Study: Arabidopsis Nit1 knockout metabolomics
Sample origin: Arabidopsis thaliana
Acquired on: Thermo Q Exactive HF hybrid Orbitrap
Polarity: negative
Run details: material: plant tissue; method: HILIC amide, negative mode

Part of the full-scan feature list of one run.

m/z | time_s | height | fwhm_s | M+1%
399.141 | 440 | 3.2e5 | 2 | -
228.033 | 441 | 5.1e5 | 2 | -
308.099 | 441 | 2.9e5 | 3 | -
236.089 | 441 | 2.6e5 | 2 | -
385.114 | 442 | 3.5e6 | 3 | 19
469.076 | 442 | 4.9e5 | 3 | -
453.102 | 442 | 3.5e5 | 2 | -
179.063 | 442 | 5.2e5 | 13 | -
87.007 | 442 | 2.9e6 | 6 | -
100.932 | 442 | 1.2e6 | 4 | -
179.046 | 442 | 6.2e5 | 7 | -
227.066 | 442 | 3.3e5 | 9 | -
313.114 | 443 | 2.4e6 | 19 | 16
194.049 | 443 | 1.3e6 | 7 | -
383.065 | 443 | 1.2e6 | 7 | 14
154.998 | 443 | 9.6e5 | 15 | -
338.110 | 443 | 8.9e5 | 13 | -
226.035 | 443 | 7.6e5 | 3 | 10
169.040 | 443 | 7.1e5 | 2 | -
339.112 | 443 | 6.7e5 | 3 | 18
179.098 | 443 | 6.1e5 | 4 | -
179.010 | 443 | 5.2e5 | 11 | -
344.099 | 443 | 5.0e5 | 4 | -
60.513 | 443 | 4.6e5 | 15 | -
374.113 | 443 | 4.6e5 | 5 | -
231.098 | 443 | 4.3e5 | 2 | -
401.076 | 443 | 4.2e5 | 8 | -
63.991 | 443 | 3.9e5 | 3 | -
60.514 | 443 | 2.6e5 | 15 | -
214.072 | 443 | 2.6e5 | 2 | -
315.072 | 443 | 1.8e6 | 2 | 14
244.119 | 443 | 1.6e6 | 6 | 14
179.046 | 443 | 6.6e5 | 4 | -
73.028 | 443 | 6.6e5 | 9 | -
495.136 | 443 | 2.7e5 | 3 | -
322.114 | 444 | 1.8e6 | 2 | 12
142.050 | 444 | 1.4e6 | 3 | -
299.098 | 444 | 7.0e5 | 10 | -
264.073 | 444 | 3.9e5 | 13 | -
233.030 | 444 | 7.6e5 | 3 | -
323.080 | 444 | 3.8e5 | 3 | -
89.039 | 445 | 4.1e5 | 6 | -
218.049 | 445 | 3.5e5 | 3 | -
553.142 | 445 | 7.3e5 | 3 | 24
353.073 | 445 | 5.9e5 | 9 | -
213.088 | 445 | 3.9e5 | 3 | -
223.025 | 445 | 3.9e5 | 4 | -
174.076 | 445 | 3.7e5 | 4 | -
329.088 | 445 | 2.8e5 | 3 | -
85.028 | 446 | 2.5e6 | 13 | -
95.013 | 446 | 1.6e6 | 8 | -
203.056 | 446 | 1.2e6 | 2 | -
367.105 | 446 | 5.7e5 | 11 | -
403.125 | 446 | 5.2e5 | 2 | -
207.029 | 446 | 5.1e5 | 7 | -
97.028 | 446 | 4.5e5 | 13 | -
356.121 | 446 | 4.4e5 | 2 | -
217.036 | 446 | 4.3e5 | 14 | -
370.064 | 446 | 3.8e5 | 6 | -
132.037 | 446 | 3.5e5 | 9 | -
337.151 | 446 | 3.4e5 | 3 | -
327.130 | 446 | 2.5e5 | 3 | -
87.007 | 446 | 3.7e6 | 7 | -
125.023 | 446 | 1.2e6 | 9 | -
163.024 | 446 | 7.2e5 | 17 | -
83.013 | 446 | 6.0e5 | 10 | -
120.037 | 446 | 5.2e5 | 12 | -
115.039 | 446 | 4.3e5 | 10 | -
107.034 | 446 | 3.4e5 | 9 | -
99.044 | 446 | 2.7e5 | 10 | -
91.002 | 447 | 1.6e6 | 13 | -
340.125 | 448 | 2.9e6 | 2 | 14
95.013 | 448 | 1.4e6 | 4 | -
373.118 | 448 | 1.3e6 | 7 | -
115.920 | 448 | 3.3e5 | 17 | -
180.972 | 448 | 2.8e5 | 9 | -
142.998 | 448 | 2.6e6 | 12 | -
158.045 | 448 | 2.2e6 | 7 | -
193.053 | 448 | 2.2e6 | 7 | 9
129.018 | 448 | 1.5e6 | 12 | -
315.072 | 448 | 1.4e6 | 2 | -
73.028 | 448 | 7.3e5 | 4 | -
179.013 | 448 | 6.8e5 | 8 | -
177.040 | 448 | 5.8e5 | 4 | -
202.072 | 448 | 5.2e5 | 9 | -
63.991 | 448 | 4.5e5 | 9 | -
89.008 | 448 | 4.3e5 | 8 | -
62.984 | 448 | 2.6e5 | 9 | -
392.123 | 448 | 2.6e5 | 2 | -
160.007 | 448 | 2.7e5 | 3 | -
131.034 | 449 | 4.2e6 | 3 | -
341.109 | 449 | 8.3e5 | 3 | -
129.975 | 449 | 7.3e5 | 22 | -
361.078 | 450 | 2.6e5 | 3 | -
358.099 | 451 | 6.1e5 | 4 | -
146.965 | 452 | 1.8e6 | 3 | -
129.018 | 452 | 1.5e6 | 3 | 5
226.996 | 452 | 1.5e6 | 2 | -
299.077 | 452 | 1.3e6 | 2 | 15
175.060 | 452 | 8.6e5 | 2 | -
